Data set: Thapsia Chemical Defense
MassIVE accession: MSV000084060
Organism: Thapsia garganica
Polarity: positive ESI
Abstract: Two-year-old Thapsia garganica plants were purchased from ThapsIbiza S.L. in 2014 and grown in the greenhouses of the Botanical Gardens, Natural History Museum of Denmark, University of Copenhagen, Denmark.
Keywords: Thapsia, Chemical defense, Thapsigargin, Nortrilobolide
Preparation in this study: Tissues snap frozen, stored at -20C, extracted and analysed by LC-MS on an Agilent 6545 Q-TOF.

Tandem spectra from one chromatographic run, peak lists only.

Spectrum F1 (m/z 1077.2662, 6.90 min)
125.0487 13
221.0840 29
223.0639 31
297.0856 30
355.0685 97
355.1356 21
355.1940 19
356.0674 35
356.6960 16
371.1022 66
372.1001 66
389.1089 42
390.1107 16
429.0885 18
430.0895 20
445.1161 61
446.1285 21
458.7063 36
489.0607 14
490.0561 100
503.1017 29
504.1119 16
505.0869 23
563.0742 15
579.1055 61
580.0995 34
653.1111 19
654.1179 88
712.1171 70
727.1375 36
728.1433 65
801.1525 17
802.1610 32
909.5677 32
909.6266 18
1008.1763 27

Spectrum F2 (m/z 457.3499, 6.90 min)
173.0797 25
287.1674 31
287.2135 1
457.3518 100

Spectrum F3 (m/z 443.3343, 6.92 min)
261.1304 100
261.2131 6
440.5128 4
443.3367 95

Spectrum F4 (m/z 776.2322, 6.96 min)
73.0446 4
102.0913 5
167.0544 6
207.0324 2
223.0611 10
267.0018 3
281.0499 7
297.0818 19
315.0898 5
316.0886 1
341.0168 1
355.0685 18
355.2785 1
371.0999 64
371.1704 2
372.0992 6
372.6635 2
387.3813 1
389.1123 11
389.2577 1
390.1891 2
429.0907 9
445.1184 40
446.3993 1
500.8418 2
502.1482 2
503.1107 25
504.1044 3
504.4156 2
519.1378 3
519.1683 4
537.1535 2
725.1598 2
741.1976 34
776.2312 100

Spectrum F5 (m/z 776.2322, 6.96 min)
73.0451 3
149.0428 2
150.0421 5
223.0632 22
224.0666 3
281.0496 23
295.1029 2
297.0835 34
341.0162 23
354.3152 2
355.0695 90
355.1404 3
356.0679 7
369.1189 4
370.1190 2
371.1015 100
371.1941 3
372.1044 10
415.0356 4
429.0876 76
445.1208 53
446.1227 2
446.4671 2
446.8139 2
490.9665 2
503.1089 25
504.1017 4
519.1400 6

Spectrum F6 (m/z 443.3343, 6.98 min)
333.3961 1
443.3371 100

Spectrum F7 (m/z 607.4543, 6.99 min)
607.3928 13
607.4545 100
607.5528 3
607.6408 10

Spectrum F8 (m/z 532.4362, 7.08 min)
60.0434 100
60.0733 3
102.0884 35
167.0700 12
179.1058 15
179.1341 2
188.9971 6
529.9733 3

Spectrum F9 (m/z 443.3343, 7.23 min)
41.9318 8
112.8675 13
162.0640 1
261.7874 4
443.3379 100

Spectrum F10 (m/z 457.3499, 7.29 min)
129.6697 2
457.3487 100

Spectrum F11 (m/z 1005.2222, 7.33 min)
88.0749 15
89.1249 1
186.2199 5
284.9289 2
284.9514 1
357.0740 1
372.1696 2
372.4153 2
375.0892 1
433.0802 5
433.1363 1
446.1198 2
449.1266 1
619.5282 1
740.1729 1
804.4787 1
947.1169 1
998.4307 1
1005.2230 100

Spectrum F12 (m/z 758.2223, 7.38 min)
61.0467 21
157.1231 3
221.0842 46
221.1381 2
222.0854 8
280.9714 9
280.9925 3
281.0539 44
281.1322 2
281.2428 3
281.3130 2
281.9498 3
282.0533 5
295.1031 4
331.1852 8
341.0197 32
342.0242 6
355.0698 37
355.1553 3
356.0698 7
371.1031 4
415.0384 16
429.0886 75
429.1741 2
503.1094 100
503.2254 3
503.4115 5
503.9401 6
504.1096 47
504.2033 9
758.2239 53

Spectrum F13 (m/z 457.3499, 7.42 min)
167.0697 9
457.3473 100

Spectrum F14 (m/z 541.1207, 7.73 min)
45.0328 81
45.0671 4
79.0154 50
79.0454 5
89.0606 34
89.0873 5
89.1016 2
541.1193 100

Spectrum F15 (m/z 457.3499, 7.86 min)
291.6948 1
457.3489 100

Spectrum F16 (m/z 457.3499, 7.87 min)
393.8487 5
457.3513 100

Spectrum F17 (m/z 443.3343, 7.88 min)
197.0629 5
261.1304 5
440.9721 1
443.3381 100

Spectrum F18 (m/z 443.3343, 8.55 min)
157.1581 8
219.1851 11
219.2188 1
261.1300 59
261.1984 2
275.1119 23
443.3370 100

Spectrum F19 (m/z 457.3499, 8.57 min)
199.9797 3
262.2138 2
353.2307 11
353.2831 1
457.3522 100

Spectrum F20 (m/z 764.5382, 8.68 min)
60.0441 88
101.0709 12
102.0914 100

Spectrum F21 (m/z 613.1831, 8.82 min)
73.0452 5
75.0431 8
147.0650 7
207.0323 16
221.0828 42
222.0862 39
223.0876 26
224.0811 28
268.9931 15
281.0476 15
282.0505 23
282.0906 6
283.0533 26
284.0506 17
343.0121 13
355.0689 46
355.2065 6
356.0695 99
357.0672 100
357.9993 6
358.0668 48
359.0211 6
359.0699 11
359.2428 5
389.0687 5
402.9797 14
403.9779 21
417.0380 7
418.0342 12
477.9839 5
490.0577 14
495.7249 7
501.3478 7
579.2285 9
580.1237 18
613.1871 42

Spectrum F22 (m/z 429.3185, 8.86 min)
57.0685 98
429.3176 100

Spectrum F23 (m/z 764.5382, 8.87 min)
60.0440 100
60.0831 3
101.0694 13
102.0920 20

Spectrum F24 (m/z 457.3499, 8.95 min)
261.1295 12
311.1829 19
411.2855 6
457.3530 100

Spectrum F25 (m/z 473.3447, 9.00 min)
220.7680 1
248.9172 6
304.2815 4
433.7002 6
434.0092 1
434.4105 6
470.4960 3
473.3477 100

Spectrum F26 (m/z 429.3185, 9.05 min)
98.9110 23
98.9246 6
129.8730 3
261.1253 29
423.2853 8
429.3227 100

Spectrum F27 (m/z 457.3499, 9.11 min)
60.0445 20
119.0705 1
261.1236 5
311.1838 3
457.3519 100

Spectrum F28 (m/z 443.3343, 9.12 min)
57.0683 17
92.9646 6
141.1474 3
261.1252 28
261.2130 2
271.7467 8
394.8300 2
443.3391 100

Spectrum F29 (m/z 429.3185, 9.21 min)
71.0472 67
429.3204 100

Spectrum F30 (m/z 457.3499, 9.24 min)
214.1587 7
214.1785 2
261.1295 18
261.1908 1
454.9466 4
455.1677 4
457.3530 100
